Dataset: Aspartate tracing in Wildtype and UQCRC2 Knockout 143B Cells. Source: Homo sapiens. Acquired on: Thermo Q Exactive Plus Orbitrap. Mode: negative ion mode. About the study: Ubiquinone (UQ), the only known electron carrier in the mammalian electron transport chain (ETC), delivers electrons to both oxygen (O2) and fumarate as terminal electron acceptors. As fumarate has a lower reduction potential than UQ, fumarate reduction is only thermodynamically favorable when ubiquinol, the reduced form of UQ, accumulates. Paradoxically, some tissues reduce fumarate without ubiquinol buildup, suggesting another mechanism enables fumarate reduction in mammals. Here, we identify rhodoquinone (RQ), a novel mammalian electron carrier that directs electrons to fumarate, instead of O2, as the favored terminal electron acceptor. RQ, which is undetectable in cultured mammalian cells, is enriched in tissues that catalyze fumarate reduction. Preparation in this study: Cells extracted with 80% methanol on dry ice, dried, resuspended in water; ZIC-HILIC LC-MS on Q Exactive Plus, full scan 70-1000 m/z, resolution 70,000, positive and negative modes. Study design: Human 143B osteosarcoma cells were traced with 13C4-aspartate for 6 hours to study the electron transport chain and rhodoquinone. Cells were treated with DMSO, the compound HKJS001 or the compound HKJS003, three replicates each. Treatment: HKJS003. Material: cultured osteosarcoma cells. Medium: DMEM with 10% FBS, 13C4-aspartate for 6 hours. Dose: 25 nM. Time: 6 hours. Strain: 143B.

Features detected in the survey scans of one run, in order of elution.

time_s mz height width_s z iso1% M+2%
345 120.044 3.5e4 33 - - -
345 108.020 3.4e4 6 - - -
345 279.047 3.3e4 13 - - -
345 105.018 2.8e4 14 - - -
345 179.070 2.4e4 19 - - -
345 166.086 2.3e4 10 - - -
347 176.055 1.1e5 17 - - -
347 333.006 5.7e4 13 - - -
347 430.084 5.7e4 13 1 23 -
347 301.041 5.4e4 17 - - -
347 490.147 3.8e4 13 - - -
347 99.080 3.3e4 6 - - -
347 165.054 3.1e4 36 - - -
347 187.106 3.0e4 36 - - -
347 157.058 2.3e4 45 - - -
347 255.098 2.3e4 4 - - -
347 408.089 2.3e4 13 1 23 -
348 295.033 7.9e4 13 - - -
348 247.994 6.2e4 21 - - -
348 257.077 4.4e4 9 - - -
348 191.107 2.9e4 64 - - -
348 335.001 2.8e4 16 - - -
348 156.110 2.6e4 65 - - -
348 112.998 2.6e4 19 - - -
348 163.075 2.6e4 9 - - -
350 128.038 1.5e5 19 - - -
350 130.094 1.5e5 19 - - -
350 227.960 1.2e5 16 - - -
350 129.031 9.0e4 19 - - -
350 128.019 3.8e4 9 - - -
350 184.097 3.2e4 65 - - -
350 483.137 2.8e4 10 - - -
350 128.070 2.4e4 14 - - -
350 228.986 2.4e4 9 - - -
350 505.132 2.9e4 13 - - -
351 128.029 1.7e5 10 - - -
351 302.000 7.7e4 26 - - -
351 100.039 6.6e4 23 - - -
351 128.082 4.7e4 14 - - -
351 142.065 3.2e4 13 - - -
351 174.946 3.1e4 12 - - -
351 201.076 2.6e4 7 - - -
351 388.044 2.5e4 13 - - -
352 146.044 2.0e5 6 - - -
352 145.050 1.4e5 6 - - -
352 130.050 1.2e5 22 - - -
352 133.051 7.1e4 12 - - -
352 175.061 5.3e4 13 - - -
352 340.126 5.0e4 19 - - -
352 108.020 4.0e4 7 - - -
352 145.013 3.6e4 17 - - -
352 88.002 3.5e4 88 - - -
352 172.061 3.4e4 7 - - -
352 152.034 3.0e4 10 - - -
352 128.024 2.8e4 6 - - -
352 133.086 2.5e4 15 - - -
353 354.106 1.4e5 14 1 17 -
353 565.195 4.3e4 12 1 28 -
354 174.040 7.4e4 16 - - -
354 116.049 7.1e4 19 - - -
354 299.068 5.7e4 23 - - -
354 150.038 5.2e4 17 - - -
354 112.014 2.8e4 13 - - -
354 149.059 2.8e4 14 - - -
354 179.070 2.7e4 6 - - -
354 370.080 2.6e4 14 1 19 -
355 273.076 9.2e4 23 - - -
355 157.128 6.8e4 15 - - -
355 125.899 5.3e4 6 - - -
355 288.060 4.1e4 13 - - -
355 188.075 4.0e4 19 - - -
355 214.015 3.1e4 9 - - -
355 235.953 2.9e4 10 - - -
356 376.088 2.5e4 16 1 20 -
357 145.050 1.1e5 6 - - -
357 108.020 3.8e4 9 - - -
357 201.076 3.4e4 13 - - -
357 166.060 3.3e4 20 - - -
357 155.009 2.7e4 12 - - -
357 211.169 2.6e4 9 - - -
357 142.094 2.3e4 6 - - -
357 244.093 3.9e4 17 - - -
358 414.170 1.4e5 16 1 21 9
358 429.154 4.5e4 12 1 28 -
358 185.056 4.0e4 13 - - -
358 233.021 3.5e4 12 - - -
358 174.946 3.1e4 9 - - -
358 183.066 2.8e4 7 - - -
358 113.034 2.6e4 10 - - -
358 179.055 2.6e4 9 - - -
358 281.030 2.5e4 9 - - -
360 225.064 1.9e5 15 1 12 -
360 265.057 5.0e4 10 - - -
360 297.070 3.7e4 10 1 15 -
360 359.131 2.8e4 12 - - -
360 323.040 2.4e4 10 - - -
360 281.160 2.3e4 13 - - -
361 83.024 2.3e5 16 - - -
361 145.051 2.0e5 4 - - -
361 120.055 1.3e5 15 - - -
361 131.034 1.3e5 7 - - -
361 130.040 1.2e5 6 - - -
361 91.029 1.2e5 6 - - -
361 121.051 1.2e5 15 - - -
361 105.044 1.1e5 9 - - -
361 134.035 1.0e5 15 - - -
361 118.040 9.9e4 15 - - -
361 136.050 9.7e4 9 - - -
361 92.024 9.5e4 16 - - -
361 163.061 9.0e4 15 - - -
361 122.035 8.5e4 13 - - -
361 123.055 8.1e4 23 - - -
361 144.055 6.6e4 4 - - -
361 186.077 6.6e4 12 - - -
361 82.040 6.6e4 15 - - -
361 392.126 6.0e4 13 - - -
361 107.024 5.8e4 9 - - -
361 177.077 5.8e4 6 - - -
361 95.024 5.6e4 41 - - -
361 189.077 5.5e4 13 - - -
361 173.045 5.2e4 10 - - -
361 162.066 4.9e4 13 - - -
361 125.898 4.5e4 9 - - -
361 146.071 4.5e4 12 - - -
361 133.039 4.4e4 4 - - -
361 124.050 4.3e4 22 - - -
361 99.019 4.1e4 16 - - -
361 125.034 3.8e4 13 - - -
361 243.062 3.0e4 13 - - -
361 126.091 2.8e4 46 - - -
361 414.107 2.7e4 12 - - -
361 228.088 2.7e4 3 - - -
361 164.107 2.7e4 16 - - -
361 156.138 2.3e4 7 - - -
361 177.091 2.3e4 10 - - -
361 241.038 4.2e4 15 - - -
363 173.056 4.9e4 28 - - -
363 123.080 3.5e4 10 - - -
363 115.002 3.1e4 20 - - -
363 127.050 3.0e4 22 - - -
363 112.050 2.5e4 9 - - -
363 372.117 2.4e4 9 - - -
364 153.091 1.8e5 80 - - -
364 231.023 1.3e5 17 - - -
364 157.058 2.4e4 32 - - -
364 225.113 2.3e4 4 - - -
366 115.039 2.3e5 129 - - -
366 84.044 7.5e4 17 - - -
366 157.128 6.6e4 10 - - -
366 168.910 3.5e4 20 - - -
366 211.169 2.9e4 28 - - -
366 257.096 2.6e4 12 - - -
366 215.055 2.6e4 6 - - -
366 236.870 2.6e4 58 - - -
366 165.091 2.6e4 13 - - -
366 214.188 2.5e4 26 - - -
367 104.034 8.8e4 17 - - -
367 144.029 5.6e4 19 - - -
367 125.899 5.3e4 6 - - -
367 153.054 3.4e4 23 - - -
367 161.008 3.1e4 12 - - -
367 169.133 2.8e4 12 - - -
367 242.872 2.7e4 57 - - -
367 142.094 2.7e4 22 - - -
367 256.093 2.0e5 17 - - -
367 357.133 6.1e4 15 - - -
368 130.094 1.5e5 7 - - -
368 315.081 8.6e4 11 1 10 -
368 203.066 6.9e4 17 - - -
368 126.018 6.8e4 19 - - -
368 126.055 4.0e4 67 - - -
368 335.089 3.9e4 15 - - -
368 208.019 3.2e4 12 - - -
368 97.039 2.8e4 7 - - -
368 88.002 2.6e4 7 - - -
370 168.026 8.3e4 16 - - -
370 70.028 3.7e4 15 - - -
371 125.899 5.6e4 7 - - -
371 114.934 4.2e4 7 - - -
371 138.038 3.4e4 16 - - -
371 198.112 2.6e4 26 - - -
371 156.138 2.4e4 12 - - -
373 107.933 3.5e4 48 - - -
373 268.071 3.4e4 19 - - -
373 149.055 3.1e4 9 - - -
373 130.058 2.5e4 12 - - -
373 239.871 2.5e4 55 - - -
374 119.034 3.6e4 78 - - -
374 320.010 3.5e4 13 - - -
374 140.964 3.2e4 23 - - -
374 166.086 2.4e4 17 - - -
374 133.086 2.3e4 16 - - -
376 238.869 4.5e4 23 - - -
376 114.935 4.4e4 15 - - -
376 274.104 3.6e4 17 - - -
376 139.039 2.7e4 20 - - -
376 120.044 2.6e4 16 - - -
376 184.060 2.3e4 9 - - -
376 228.931 2.3e4 32 - - -
377 126.904 8.1e4 26 - - -
377 139.006 7.8e4 39 - - -
377 157.128 6.9e4 12 - - -
377 189.039 6.4e4 19 - - -
377 124.990 5.9e4 19 - - -
377 215.092 2.4e4 13 - - -
377 79.956 2.4e4 9 - - -
379 355.097 5.3e4 48 1 11 -
379 215.066 5.0e4 19 - - -
379 108.020 4.2e4 7 - - -
379 122.966 3.7e4 49 - - -
379 149.059 2.9e4 22 - - -
379 293.114 2.9e4 19 - - -
379 150.055 2.7e4 26 - - -
380 87.044 1.9e5 28 - - -
382 157.024 9.2e4 7 - - -
382 146.081 6.1e4 17 - - -
382 109.028 4.1e4 148 - - -
382 234.872 3.8e4 58 - - -
382 214.188 3.0e4 25 - - -
382 93.000 2.6e4 22 - - -
383 121.051 5.4e4 12 - - -
383 130.040 4.7e4 7 - - -
383 162.959 4.5e4 38 - - -
383 136.050 3.9e4 7 - - -
383 133.051 3.4e4 16 - - -
383 186.077 3.3e4 9 - - -
383 166.060 2.9e4 41 - - -
383 156.138 2.7e4 12 - - -
383 185.092 2.6e4 23 - - -
384 167.034 1.7e5 20 - - -
384 377.142 6.9e4 49 - - -
384 125.899 6.4e4 15 - - -
384 105.044 5.4e4 15 - - -
384 123.080 3.7e4 42 - - -
384 127.896 3.1e4 31 - - -
384 122.034 3.1e4 10 - - -
384 144.073 3.0e4 61 - - -
384 165.091 2.6e4 7 - - -
384 177.091 2.3e4 6 - - -
384 163.075 2.3e4 10 - - -
386 312.011 3.8e4 44 - - -
386 134.959 2.8e4 23 - - -
386 153.029 2.5e4 16 - - -
387 243.062 9.9e4 19 - - -
387 180.032 8.6e4 16 - - -
387 233.077 4.8e4 16 - - -
387 78.965 3.8e4 58 - - -
387 107.043 3.6e4 13 - - -
387 198.953 3.2e4 87 - - -
387 115.002 3.0e4 23 - - -
387 188.100 2.5e4 10 - - -
389 157.024 1.7e5 15 - - -
389 192.033 6.1e4 28 - - -
389 156.064 4.0e4 17 - - -
389 114.935 4.0e4 9 - - -
389 128.070 3.5e4 28 - - -
389 108.019 3.3e4 12 - - -
389 161.038 2.9e4 17 - - -
389 283.078 2.6e4 12 - - -
390 113.034 1.7e5 19 - - -
390 215.092 3.3e4 15 - - -
390 179.070 2.9e4 36 - - -
390 134.864 2.4e4 17 - - -
391 255.132 1.4e5 20 - - -
392 157.115 6.6e4 12 - - -
392 174.061 5.0e4 16 - - -
392 117.048 4.5e4 22 - - -
392 235.953 3.4e4 32 - - -
392 91.039 3.3e4 61 - - -
392 93.000 3.2e4 7 - - -
392 162.066 2.8e4 9 - - -
392 198.113 2.7e4 35 - - -
392 367.139 3.2e4 22 1 26 -
393 206.046 1.3e5 52 - - -
393 327.159 9.6e4 22 - - -
393 157.128 6.6e4 17 - - -
393 134.035 4.3e4 16 - - -
393 82.040 3.9e4 17 - - -
393 124.050 3.5e4 10 - - -
393 186.157 3.2e4 17 - - -
393 125.034 3.0e4 7 - - -
393 189.076 2.7e4 25 - - -
393 157.112 2.7e4 6 - - -
395 131.089 1.3e5 49 - - -
395 91.029 7.2e4 10 - - -
395 289.070 7.0e4 15 - - -
395 148.050 5.2e4 17 - - -
395 136.050 4.4e4 6 - - -
395 201.048 3.7e4 19 - - -
395 272.018 3.3e4 45 - - -
395 93.036 2.5e4 6 - - -
395 172.097 2.5e4 12 - - -
396 96.976 6.2e4 116 - - -
396 125.899 5.2e4 15 - - -
396 155.946 4.8e4 42 - - -
396 184.097 3.0e4 45 - - -
396 142.094 2.5e4 7 - - -
396 256.059 2.5e4 20 - - -
396 180.991 2.4e4 9 - - -
398 95.979 9.4e4 118 - - -
398 258.920 5.3e4 71 - - -
398 290.037 4.7e4 15 - - -
398 174.953 4.1e4 74 - - -
398 165.054 3.3e4 47 - - -
398 88.002 3.1e4 35 - - -
398 291.066 2.9e4 16 - - -
398 214.054 2.4e4 12 - - -
399 173.956 7.1e4 68 - - -
399 157.115 5.7e4 6 - - -
399 77.968 5.6e4 106 - - -
399 194.939 5.2e4 42 - - -
399 211.169 3.3e4 22 - - -
400 114.055 1.6e5 7 - - -
400 130.094 1.5e5 23 - - -
400 286.013 2.7e4 49 - - -
400 183.065 2.6e4 12 - - -
400 161.008 2.5e4 19 - - -
400 215.055 2.3e4 23 - - -
402 237.871 4.1e4 58 - - -
402 79.956 3.1e4 32 - - -
402 127.896 2.8e4 16 - - -
403 152.995 6.8e4 17 - - -
403 150.001 4.1e4 71 - - -
403 181.086 3.8e4 147 - - -
403 156.943 3.0e4 45 - - -
403 218.103 3.0e4 23 - - -
403 140.964 3.0e4 17 - - -
405 253.117 3.3e4 8 - - -
405 126.091 2.9e4 42 - - -
405 164.107 2.9e4 41 - - -
405 139.039 2.4e4 16 - - -
406 240.870 6.4e4 60 - - -
406 105.018 3.5e4 12 - - -
406 127.013 2.6e4 9 - - -
406 156.110 2.5e4 6 - - -
406 165.091 2.4e4 17 - - -
408 157.129 6.5e4 15 - - -
408 187.107 6.3e4 17 - - -
408 130.040 5.0e4 9 - - -
408 108.044 4.2e4 131 - - -
408 325.143 3.6e4 12 - - -
408 134.959 2.6e4 6 - - -
408 128.070 2.5e4 19 - - -
408 184.061 2.5e4 13 - - -
408 119.034 2.5e4 19 - - -
409 170.081 4.5e4 151 - - -
409 108.020 4.4e4 12 - - -
409 115.058 3.6e4 9 - - -
409 152.034 2.6e4 15 - - -
409 93.030 2.5e4 12 - - -
411 157.115 6.2e4 10 - - -
411 153.054 3.3e4 15 - - -
411 195.102 2.6e4 9 - - -
411 130.058 2.6e4 22 - - -
412 206.066 1.7e5 19 - - -
412 162.039 4.7e4 12 - - -
412 137.023 3.8e4 73 - - -
412 391.092 3.5e4 30 1 20 -
412 218.103 3.3e4 14 - - -
412 139.111 2.3e4 15 - - -
412 413.136 4.5e4 26 - - -
413 139.006 9.7e4 17 - - -
413 369.109 9.7e4 25 - - -
413 258.014 5.2e4 26 - - -
413 235.953 3.8e4 19 - - -
413 114.935 3.8e4 9 - - -
415 94.036 2.3e5 61 - - -
415 242.040 1.3e5 26 - - -
415 220.046 9.8e4 22 - - -
415 308.012 4.5e4 15 - - -
415 107.933 3.8e4 14 - - -
415 111.007 3.5e4 120 - - -
415 99.080 3.5e4 19 - - -
415 133.086 2.3e4 7 - - -
415 179.070 2.3e4 10 - - -
415 331.091 2.3e4 22 - - -
416 168.077 8.3e4 14 - - -
416 180.057 6.0e4 7 - - -
416 195.905 4.7e4 33 - - -
416 227.092 3.2e4 23 - - -
416 120.044 3.2e4 29 - - -
416 214.188 2.6e4 7 - - -
417 511.113 3.0e4 19 - - -
418 392.157 1.8e5 16 1 13 -
418 139.006 1.2e5 6 - - -
418 300.025 1.2e5 19 - - -
418 308.057 7.7e4 41 - - -
418 208.934 4.3e4 20 - - -
418 81.044 3.9e4 16 - - -
418 182.070 3.8e4 16 - - -
418 246.057 3.4e4 19 - - -
418 105.044 3.4e4 9 - - -
418 149.060 3.3e4 38 - - -
418 180.077 3.2e4 9 - - -
418 108.020 3.1e4 7 - - -
418 134.035 3.0e4 9 - - -
418 427.086 2.9e4 22 - - -
418 132.029 2.8e4 16 - - -
418 237.134 2.8e4 25 - - -
418 362.017 2.5e4 14 - - -
